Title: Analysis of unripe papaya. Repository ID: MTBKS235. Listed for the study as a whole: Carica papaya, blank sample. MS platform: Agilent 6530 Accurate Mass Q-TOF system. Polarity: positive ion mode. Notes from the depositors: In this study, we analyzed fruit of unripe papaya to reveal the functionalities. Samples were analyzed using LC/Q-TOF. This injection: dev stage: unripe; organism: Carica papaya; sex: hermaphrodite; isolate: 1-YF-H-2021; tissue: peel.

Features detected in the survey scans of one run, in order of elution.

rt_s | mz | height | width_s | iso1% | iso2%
2656 | 139.963 | 1.9e3 | 2 | - | -
2656 | 100.931 | 1.3e3 | 4 | - | -
2657 | 146.981 | 1.4e3 | 10 | - | -
2657 | 146.979 | 1.3e3 | 8 | - | -
2658 | 97.933 | 1.4e3 | 3 | - | -
2658 | 287.888 | 1.6e3 | 10 | - | -
2658 | 924.015 | 2.6e3 | 21 | - | -
2659 | 142.964 | 1.6e3 | 4 | - | -
2659 | 246.863 | 1.4e3 | 3 | - | -
2659 | 139.966 | 1.5e3 | 2 | - | -
2659 | 184.984 | 1.4e3 | 3 | - | -
2660 | 199.998 | 1.8e3 | 4 | - | -
2663 | 246.862 | 1.5e3 | 4 | - | -
2663 | 98.009 | 1.2e3 | 1 | - | -
2663 | 112.956 | 1.4e3 | 5 | - | -
2663 | 146.979 | 1.3e3 | 12 | - | -
2663 | 287.888 | 1.4e3 | 4 | - | -
2664 | 97.933 | 1.3e3 | 5 | - | -
2665 | 96.962 | 1.4e3 | 35 | - | -
2666 | 128.952 | 2.0e3 | 12 | - | -
2666 | 223.987 | 1.3e3 | 22 | - | -
2667 | 246.860 | 1.6e3 | 2 | - | -
2667 | 175.976 | 1.5e3 | 17 | - | -
2667 | 184.986 | 1.5e3 | 7 | - | -
2668 | 112.958 | 1.3e3 | 3 | - | -
2669 | 131.929 | 1.6e3 | 2 | - | -
2669 | 163.132 | 1.2e3 | 3 | - | -
2669 | 246.863 | 1.3e3 | 2 | - | -
2669 | 100.931 | 1.4e3 | 3 | - | -
2669 | 158.001 | 2.7e3 | 12 | - | -
2670 | 287.889 | 1.3e3 | 9 | - | -
2672 | 157.999 | 2.8e3 | 2 | - | -
2673 | 924.015 | 2.5e3 | 21 | - | -
2673 | 114.983 | 1.6e3 | 4 | - | -
2673 | 112.958 | 1.4e3 | 2 | - | -
2674 | 100.932 | 1.6e3 | 12 | - | -
2674 | 157.967 | 1.2e3 | 1 | - | -
2674 | 139.969 | 1.7e3 | 3 | - | -
2675 | 126.966 | 1.6e3 | 19 | - | -
2676 | 184.984 | 1.2e3 | 12 | - | -
